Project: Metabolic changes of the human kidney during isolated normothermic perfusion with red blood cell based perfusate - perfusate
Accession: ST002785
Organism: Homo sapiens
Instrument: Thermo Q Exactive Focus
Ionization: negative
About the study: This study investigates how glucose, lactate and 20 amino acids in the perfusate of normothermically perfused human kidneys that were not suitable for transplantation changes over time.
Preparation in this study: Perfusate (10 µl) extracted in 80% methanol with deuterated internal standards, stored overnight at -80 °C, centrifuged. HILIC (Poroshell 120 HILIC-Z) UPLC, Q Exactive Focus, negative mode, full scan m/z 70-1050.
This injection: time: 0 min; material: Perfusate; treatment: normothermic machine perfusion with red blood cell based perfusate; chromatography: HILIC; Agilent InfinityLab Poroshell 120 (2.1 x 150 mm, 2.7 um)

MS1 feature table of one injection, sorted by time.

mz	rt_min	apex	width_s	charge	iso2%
293.018	11.57	4.2e4	3	-	-
178.905	11.57	4.0e4	8	-	-
439.085	11.57	3.8e4	8	-	-
314.889	11.58	1.2e5	3	-	-
314.899	11.58	1.2e5	5	-	-
181.900	11.58	1.1e5	6	-	-
349.098	11.58	8.3e4	37	-	-
140.986	11.58	5.5e4	17	-	-
119.070	11.58	4.6e4	2	-	-
234.933	11.58	1.1e5	4	-	-
259.022	11.58	6.5e4	10	-	-
541.053	11.59	4.1e4	4	-	-
175.946	11.59	4.0e4	9	-	-
125.900	11.59	4.4e4	3	-	-
111.947	11.59	3.1e4	14	-	-
379.000	11.60	3.7e4	4	-	-
370.910	11.61	1.9e5	5	-	-
79.957	11.61	3.4e4	1	-	-
174.906	11.61	8.7e4	1	-	-
202.948	11.61	5.6e4	2	-	-
236.977	11.61	4.8e4	2	-	-
125.900	11.61	4.6e4	2	-	-
294.915	11.62	2.1e5	5	-	-
270.908	11.62	1.6e5	6	-	-
505.987	11.62	3.4e4	3	-	-
274.919	11.63	4.5e4	2	-	-
75.009	11.63	3.3e4	4	-	-
216.853	11.64	9.6e4	2	-	-
162.982	11.64	9.4e4	27	-	-
560.019	11.64	7.9e4	5	-	-
273.937	11.64	1.1e5	4	-	-
470.879	11.64	9.6e4	4	-	-
504.993	11.64	8.8e4	4	-	-
314.890	11.65	1.4e5	4	-	-
258.944	11.65	1.0e5	2	-	-
212.912	11.65	1.5e5	4	-	-
201.026	11.66	2.2e5	6	-	-
236.971	11.66	1.4e5	3	-	-
274.937	11.66	1.2e5	5	-	-
175.004	11.67	2.7e5	2	-	-
234.975	11.68	2.7e5	9	-	-
535.072	11.68	1.2e5	6	-	-
276.879	11.68	1.6e5	3	-	-
163.024	11.68	1.5e5	4	-	-
256.871	11.68	1.2e5	6	-	-
118.998	11.69	1.2e5	8	-	-
205.035	11.69	2.3e5	5	-	-
177.964	11.69	1.9e5	4	-	-
292.086	11.69	1.5e5	4	-	-
366.982	11.70	2.8e5	13	-	-
353.927	11.70	2.3e5	11	-	-
121.039	11.70	2.0e5	203	-	-
294.890	11.70	1.3e5	5	-	-
642.824	11.70	1.2e5	2	-	-
584.975	11.70	1.5e5	15	-	-
467.047	11.71	2.5e5	5	-	-
879.807	11.71	2.4e5	6	-	-
195.935	11.71	2.1e5	3	-	-
568.839	11.71	2.1e5	13	-	-
889.795	11.71	1.4e5	3	-	-
76.978	11.71	1.4e5	10	-	-
70.419	11.71	1.2e5	12	-	-
704.849	11.71	2.7e5	9	-	-
199.957	11.71	2.4e5	5	-	-
625.854	11.71	2.3e5	3	-	-
626.838	11.71	2.0e5	6	-	-
643.325	11.71	1.8e5	8	-	-
467.361	11.71	1.3e5	4	-	-
446.027	11.71	1.2e5	3	-	-
820.372	11.72	1.7e5	1	-	-
801.814	11.72	2.3e5	3	-	-
534.870	11.72	2.2e5	16	-	-
585.970	11.72	1.2e5	3	-	-
839.813	11.73	1.8e5	3	-	-
357.910	11.73	1.4e5	7	-	-
555.842	11.73	1.4e5	3	-	-
149.009	11.73	1.4e5	7	-	-
388.867	11.73	1.4e5	4	-	-
703.348	11.73	2.7e5	8	-	-
252.944	11.73	1.5e5	2	-	-
360.949	11.73	1.4e5	7	-	-
202.988	11.74	1.8e5	3	-	-
974.273	11.74	1.5e5	13	-	-
731.891	11.74	2.0e5	9	-	-
759.762	11.74	1.2e5	4	-	-
819.870	11.75	1.9e5	10	2	-
714.818	11.75	1.8e5	10	-	-
584.799	11.75	1.5e5	8	-	-
758.764	11.75	1.4e5	3	-	-
145.098	11.75	9.5e4	3	-	-
88.040	11.75	8.2e4	3	-	-
403.832	11.76	2.6e5	17	-	-
86.974	11.76	2.0e5	11	-	-
751.833	11.76	1.5e5	3	-	-
643.410	11.77	2.7e5	8	-	-
555.342	11.77	2.2e5	11	-	-
663.851	11.77	1.9e5	4	-	-
713.835	11.77	2.6e5	8	-	-
548.845	11.77	2.1e5	5	-	-
93.981	11.77	1.9e5	5	-	-
